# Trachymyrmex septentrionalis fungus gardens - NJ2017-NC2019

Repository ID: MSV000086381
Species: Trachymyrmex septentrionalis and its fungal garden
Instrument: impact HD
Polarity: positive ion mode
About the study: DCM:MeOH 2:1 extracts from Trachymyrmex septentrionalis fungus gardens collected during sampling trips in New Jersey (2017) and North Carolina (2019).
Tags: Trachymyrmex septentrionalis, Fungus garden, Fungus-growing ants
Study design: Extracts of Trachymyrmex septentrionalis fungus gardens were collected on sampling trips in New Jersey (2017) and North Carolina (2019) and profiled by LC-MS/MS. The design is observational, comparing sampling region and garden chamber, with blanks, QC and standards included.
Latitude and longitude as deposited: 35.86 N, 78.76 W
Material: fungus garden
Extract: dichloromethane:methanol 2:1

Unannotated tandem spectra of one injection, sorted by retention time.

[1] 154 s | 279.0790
Product m/z;Relative
92.0200;0.254
108.0171;0.606
122.0457;0.073
124.0618;1.000
125.0649;0.067
155.9893;0.453
186.0142;0.313
204.0265;0.583
213.0975;0.184
279.0796;0.104

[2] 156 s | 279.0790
Product m/z;Relative
92.0200;0.269
108.0172;0.658
122.0455;0.089
124.0616;1.000
125.0646;0.064
155.9895;0.426
186.0141;0.278
204.0262;0.520
213.0967;0.194
279.0787;0.100

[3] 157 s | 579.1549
Product m/z;Relative
279.1071;0.030
280.1060;0.030
281.1261;0.048
299.1009;0.030
299.1342;0.065
301.0627;1.000
302.0635;0.175
303.0628;0.113
325.1568;0.040

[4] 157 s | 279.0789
Product m/z;Relative
92.0203;0.276
95.0318;0.052
108.0170;0.609
122.0459;0.080
124.0617;1.000
155.9896;0.435
186.0145;0.277
204.0263;0.524
213.0970;0.189
279.0786;0.112

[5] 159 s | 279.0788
Product m/z;Relative
92.0201;0.322
108.0171;0.635
122.0455;0.078
124.0617;1.000
125.0634;0.062
155.9895;0.371
186.0143;0.235
204.0259;0.433
213.0955;0.152
279.0775;0.079

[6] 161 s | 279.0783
Product m/z;Relative
92.0209;0.313
108.0170;0.391
110.0317;0.084
120.0554;0.284
123.0548;0.084
124.0616;1.000
155.9884;0.342
186.0157;0.216
204.0250;0.431
213.0962;0.244

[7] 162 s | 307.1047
Product m/z;Relative
105.0406;0.128
120.0545;0.089
121.0750;0.083
137.0723;0.065
149.0731;0.072
167.0844;0.096
169.0162;0.061
245.1141;0.065
270.0282;0.107
307.1042;1.000

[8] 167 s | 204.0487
Product m/z;Relative
116.0231;0.174
144.0211;0.407
162.0338;1.000
163.0375;0.078

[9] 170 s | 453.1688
Product m/z;Relative
99.0272;0.081
130.0249;0.101
145.0364;0.108
164.0148;0.081
171.0919;0.054
177.0117;0.085
283.0614;0.158
307.0989;0.077
317.0896;0.054
453.1678;1.000

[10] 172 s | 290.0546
Product m/z;Relative
136.0157;0.087
153.0207;0.411
170.0394;0.239
188.0165;0.083
198.0379;0.254
199.0429;0.096
226.0345;0.147
254.0311;1.000
255.0347;0.102
272.0432;0.097

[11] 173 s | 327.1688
Product m/z;Relative
130.0398;0.075
131.0630;0.066
138.0691;0.071
175.0185;0.056
203.0910;0.068
249.0984;0.055
265.1661;0.070
309.1553;0.069
325.1511;0.343
327.1694;1.000

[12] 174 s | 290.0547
Product m/z;Relative
136.0155;0.076
153.0201;0.459
170.0393;0.248
188.0165;0.089
198.0367;0.318
199.0443;0.147
226.0346;0.172
254.0307;1.000
255.0338;0.135
272.0441;0.137

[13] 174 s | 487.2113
Product m/z;Relative
162.0765;0.042
208.0778;0.045
281.1267;0.054
295.0567;0.057
303.0045;0.066
335.0797;0.055
379.0266;0.051
395.0111;0.043
485.2383;0.065
487.2122;1.000

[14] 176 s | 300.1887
Product m/z;Relative
123.0917;0.150
200.9992;0.119
202.0892;0.223
212.0740;0.099
216.1086;0.091
228.9979;0.188
247.0074;0.210
256.9948;0.683
275.0053;1.000
284.9920;0.660

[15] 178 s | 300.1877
Product m/z;Relative
102.0632;0.404
195.0110;0.437
202.0907;0.348
212.0729;0.358
216.1072;0.436
228.9973;0.267
247.0113;0.273
256.9932;0.746
275.0072;0.887
284.9921;1.000

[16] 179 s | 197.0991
Product m/z;Relative
91.0247;0.816
93.0398;0.191
105.0422;0.624
107.0578;0.564
119.0594;0.160
133.0771;1.000
135.0939;0.149
161.0747;0.377
179.0863;0.222
197.0974;0.115

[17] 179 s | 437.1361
Product m/z;Relative
119.0597;0.060
224.0749;0.090
293.0877;0.112
321.0834;0.085
375.1322;0.148
377.1138;0.135
387.9088;0.109
405.9114;0.100
435.2010;0.060
437.1366;1.000

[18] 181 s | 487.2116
Product m/z;Relative
107.0568;0.026
130.0251;0.014
145.0777;0.016
317.0707;0.019
335.0846;0.123
336.0922;0.022
355.1673;0.026
485.1967;0.014
485.2486;0.018
487.2113;1.000

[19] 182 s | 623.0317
Product m/z;Relative
331.9448;0.123
393.9641;0.221
413.9730;0.146
415.9657;0.108
455.9834;0.189
475.9897;0.203
477.9859;0.371
540.0038;0.922
558.0153;0.307
623.0314;1.000

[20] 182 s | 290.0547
Product m/z;Relative
152.0123;0.191
153.0200;0.638
216.0486;0.498
226.0341;1.000
227.0401;0.283
228.0492;0.221
244.0459;0.312
254.0309;0.468
272.0433;0.170
290.0547;0.438

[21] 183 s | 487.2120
Product m/z;Relative
184.0534;0.066
217.1069;0.057
219.0509;0.062
223.1118;0.070
290.0533;0.176
291.0569;0.057
335.0869;0.134
485.1954;0.096
485.2667;0.088
487.2098;1.000

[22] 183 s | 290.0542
Product m/z;Relative
124.0139;0.149
152.0119;0.181
153.0198;0.589
216.0486;0.435
226.0339;1.000
227.0397;0.252
228.0487;0.197
244.0455;0.272
254.0304;0.391
290.0543;0.359

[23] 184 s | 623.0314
Product m/z;Relative
331.9444;0.107
393.9639;0.177
413.9702;0.134
415.9662;0.113
455.9829;0.172
475.9896;0.186
477.9868;0.338
540.0037;0.896
558.0147;0.322
623.0314;1.000

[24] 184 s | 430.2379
Product m/z;Relative
99.0152;0.058
102.0630;0.054
115.0124;0.119
123.0911;0.148
159.0437;0.329
176.0724;0.032
216.1065;1.000
217.1101;0.108
242.1235;0.053
430.2371;0.085

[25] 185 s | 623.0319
Product m/z;Relative
331.9444;0.097
393.9644;0.190
413.9706;0.125
415.9672;0.114
455.9837;0.157
475.9913;0.191
477.9862;0.346
540.0045;0.832
558.0144;0.282
623.0316;1.000

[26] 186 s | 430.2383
Product m/z;Relative
84.0491;0.045
102.0640;0.070
115.0120;0.178
123.0911;0.189
159.0436;0.335
160.0455;0.044
216.1064;1.000
217.1100;0.157
242.1221;0.092
430.2385;0.097

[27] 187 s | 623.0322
Product m/z;Relative
393.9641;0.217
413.9708;0.128
415.9656;0.129
455.9827;0.207
475.9881;0.208
477.9860;0.341
540.0048;0.898
541.0077;0.111
558.0147;0.302
623.0314;1.000

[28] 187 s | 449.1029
Product m/z;Relative
84.9981;0.045
287.0433;0.380
288.0470;0.061
303.0389;1.000
304.0427;0.195
305.0453;0.030

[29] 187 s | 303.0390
Product m/z;Relative
136.9988;0.133
147.0587;0.050
152.9949;0.133
164.9999;0.053
201.0370;0.065
229.0362;0.150
257.0303;0.125
275.0087;0.060
285.0302;0.064
303.0385;1.000

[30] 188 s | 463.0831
Product m/z;Relative
123.0543;0.083
162.0459;0.115
173.0740;0.077
241.0649;0.077
287.0440;1.000
288.0467;0.120
303.0402;0.099
317.0197;0.125
449.1392;0.105
461.2241;0.070

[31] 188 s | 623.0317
Product m/z;Relative
331.9446;0.104
393.9649;0.190
413.9706;0.126
415.9675;0.141
455.9839;0.193
475.9904;0.201
477.9863;0.338
540.0045;0.875
558.0154;0.313
623.0314;1.000

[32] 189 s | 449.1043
Product m/z;Relative
127.0141;0.211
145.0277;0.194
238.0705;0.168
287.0471;0.749
288.0477;0.303
303.0397;1.000
304.0389;0.229
307.1019;0.176
389.1502;0.287
391.1309;0.340

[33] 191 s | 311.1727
Product m/z;Relative
121.0771;0.093
137.0374;0.067
177.0719;0.064
187.0943;0.092
203.0887;0.052
205.1019;0.069
233.1045;0.109
251.1086;0.054
309.1550;0.293
311.1721;1.000

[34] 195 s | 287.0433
Product m/z;Relative
121.0030;0.055
136.9991;0.029
152.9964;0.132
164.9986;0.065
185.0410;0.027
213.0400;0.044
231.0513;0.032
241.0334;0.037
258.0385;0.055
287.0434;1.000

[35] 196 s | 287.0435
Product m/z;Relative
121.0031;0.059
152.9968;0.189
154.0004;0.038
164.9994;0.072
171.0238;0.031
183.0107;0.023
213.0380;0.045
231.0513;0.044
259.0455;0.040
287.0434;1.000

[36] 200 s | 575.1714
Product m/z;Relative
173.0016;0.070
229.0563;0.027
281.0685;0.104
317.0750;0.196
318.0772;0.046
393.0869;0.020
443.1251;0.023
573.1548;0.025
573.2753;0.032
575.1722;1.000

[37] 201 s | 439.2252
Product m/z;Relative
112.9931;0.021
161.0377;0.018
203.0355;0.045
259.1527;0.029
277.1646;0.031
369.1800;0.103
370.1873;0.031
437.2039;0.033
437.2444;0.060
439.2256;1.000

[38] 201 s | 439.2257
Product m/z;Relative
154.0634;0.017
203.0359;0.043
208.0788;0.021
259.1544;0.045
277.1664;0.021
369.1817;0.074
370.1819;0.028
437.2077;0.046
437.2498;0.022
439.2256;1.000

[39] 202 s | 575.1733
Product m/z;Relative
173.0022;0.115
192.0473;0.040
281.0693;0.123
317.0741;0.225
365.1137;0.032
572.3055;0.038
573.1595;0.044
573.2463;0.048
573.3038;0.066
575.1732;1.000

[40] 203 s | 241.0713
Product m/z;Relative
81.0024;0.058
91.0241;0.047
103.0260;0.277
131.0249;0.239
136.9998;1.000
138.0020;0.056
152.0390;0.055
153.0468;0.054
163.0192;0.070
241.0692;0.096

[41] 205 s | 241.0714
Product m/z;Relative
81.0019;0.085
91.0264;0.101
103.0262;0.327
131.0252;0.228
136.9986;1.000
138.0017;0.069
152.0389;0.078
163.0176;0.081
226.0484;0.083
241.0705;0.112

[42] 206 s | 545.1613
Product m/z;Relative
171.0993;0.043
173.1117;0.048
217.1086;0.061
231.1229;0.040
259.1175;0.077
263.1140;0.040
317.0742;0.341
318.0758;0.054
543.3032;0.081
545.1607;1.000

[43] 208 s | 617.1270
Product m/z;Relative
147.0209;0.172
309.0240;0.125
331.0691;0.400
393.9647;0.125
455.9841;0.176
475.9896;0.201
477.9836;0.341
540.0037;0.833
558.0158;0.259
617.1266;1.000

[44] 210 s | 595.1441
Product m/z;Relative
119.0233;0.060
147.0214;1.000
148.0247;0.103
165.0331;0.034
287.0433;0.307
288.0473;0.050
291.0738;0.067

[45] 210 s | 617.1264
Product m/z;Relative
147.0207;0.169
309.0253;0.194
331.0692;0.341
393.9626;0.160
455.9810;0.175
475.9905;0.295
477.9857;0.367
540.0043;0.994
558.0163;0.318
617.1257;1.000

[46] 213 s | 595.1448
Product m/z;Relative
119.0242;0.059
147.0214;1.000
148.0243;0.100
287.0432;0.564
288.0459;0.100

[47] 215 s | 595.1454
Product m/z;Relative
147.0217;1.000
148.0246;0.205
192.0862;0.098
287.0431;0.487
288.0448;0.090
384.1385;0.190
555.2744;0.088
592.3103;0.095
593.2856;0.082
593.3237;0.170

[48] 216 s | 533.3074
Product m/z;Relative
119.0591;0.274
173.1113;0.339
187.1306;0.389
189.1086;0.283
191.1230;0.293
205.1410;0.273
217.1049;0.290
451.2784;0.327
469.2917;0.457
533.3088;1.000

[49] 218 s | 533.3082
Product m/z;Relative
173.1125;0.295
187.1295;0.321
217.1062;0.251
219.1226;0.174
233.1381;0.222
281.1263;0.198
451.2800;0.201
469.2927;0.398
515.2966;0.172
533.3097;1.000

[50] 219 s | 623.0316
Product m/z;Relative
331.9450;0.112
393.9651;0.198
413.9711;0.142
415.9665;0.134
455.9832;0.192
475.9910;0.211
477.9863;0.355
540.0041;0.939
558.0154;0.284
623.0316;1.000

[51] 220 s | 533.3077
Product m/z;Relative
145.0788;0.208
175.1296;0.198
187.1302;0.199
203.0881;0.291
287.0435;1.000
288.0468;0.236
485.2856;0.226
513.2820;0.369
531.2921;0.292
533.3091;0.232

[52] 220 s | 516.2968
Product m/z;Relative
125.9965;0.340
131.0601;0.170
159.0937;0.245
187.1286;0.241
208.0463;1.000
213.1476;0.210
231.1219;0.167
337.2442;0.491
462.2621;0.382
463.2688;0.190

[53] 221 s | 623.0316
Product m/z;Relative
331.9456;0.101
393.9643;0.218
413.9714;0.135
415.9680;0.132
455.9832;0.173
475.9906;0.198
477.9861;0.328
540.0039;0.936
558.0165;0.295
623.0322;1.000

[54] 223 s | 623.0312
Product m/z;Relative
331.9441;0.153
393.9634;0.230
413.9711;0.150
415.9662;0.135
455.9824;0.212
475.9904;0.242
477.9855;0.403
540.0043;0.975
558.0146;0.355
623.0319;1.000

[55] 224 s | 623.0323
Product m/z;Relative
393.9644;0.201
413.9713;0.135
415.9668;0.140
455.9837;0.182
475.9903;0.206
477.9857;0.370
540.0044;0.948
541.0078;0.116
558.0163;0.305
623.0321;1.000

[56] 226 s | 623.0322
Product m/z;Relative
393.9653;0.220
413.9709;0.132
415.9660;0.120
455.9825;0.184
475.9904;0.207
477.9861;0.357
540.0039;0.918
541.0060;0.114
558.0162;0.303
623.0312;1.000

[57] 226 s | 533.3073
Product m/z;Relative
173.1127;0.404
187.1287;0.269
191.1253;0.270
203.0891;0.315
203.1280;0.449
217.1063;0.267
471.3048;1.000
487.3030;0.599
517.3116;0.280
533.3070;0.369

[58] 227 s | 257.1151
Product m/z;Relative
186.0955;0.667
200.0763;0.754
201.1212;0.465
213.0486;0.482
213.0856;0.713
214.0951;0.510
227.0673;0.761
229.1182;0.748
241.0824;1.000
242.0890;0.696

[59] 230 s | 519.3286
Product m/z;Relative
173.1120;0.521
185.1140;0.740
187.1296;1.000
199.1299;0.468
201.1469;0.571
203.1262;0.552
249.1347;0.721
409.3040;0.418
437.2986;0.490
455.3090;0.444

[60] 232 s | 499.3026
Product m/z;Relative
119.0598;0.394
159.0952;0.388
173.1124;0.594
175.1281;0.562
185.1128;0.637
187.1285;0.657
199.1297;0.519
203.1244;1.000
435.2836;0.409
499.3013;0.356
